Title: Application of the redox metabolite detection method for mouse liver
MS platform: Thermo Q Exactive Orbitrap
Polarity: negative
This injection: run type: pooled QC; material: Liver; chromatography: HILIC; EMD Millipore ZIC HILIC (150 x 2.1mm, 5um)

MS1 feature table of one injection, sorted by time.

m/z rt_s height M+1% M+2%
309.280 452 1.6e4 - -
239.129 453 1.6e4 - -
173.958 455 3.9e4 - -
253.144 455 1.8e4 - -
235.134 455 1.7e4 - -
151.997 456 2.4e4 - -
134.973 456 2.4e4 - -
197.118 456 1.6e4 - -
270.946 458 4.4e4 - -
328.879 458 4.8e4 - -
434.843 458 1.9e4 - -
77.970 458 1.8e4 - -
250.152 458 1.8e4 - -
130.023 458 1.6e4 - -
344.854 458 1.6e4 - -
272.944 459 4.7e4 - -
180.958 459 4.0e4 - -
282.911 459 1.8e4 - -
251.165 461 2.1e4 - -
141.056 462 2.2e4 - -
176.817 462 2.2e4 - -
123.045 462 2.0e4 - -
262.908 464 5.6e4 - -
125.900 464 5.2e4 - -
187.098 464 4.8e4 - -
178.815 464 2.1e4 - -
140.035 464 1.8e4 - -
80.917 464 1.8e4 - -
416.143 464 1.7e4 - -
141.018 464 1.6e4 - -
250.948 464 1.6e4 - -
197.958 464 1.6e4 - -
80.012 465 1.8e4 - -
306.897 465 1.8e4 - -
162.983 465 1.7e4 - -
133.014 465 1.7e4 - -
92.025 467 2.1e4 - -
239.129 467 1.8e4 - -
72.993 467 1.8e4 - -
168.050 467 1.7e4 - -
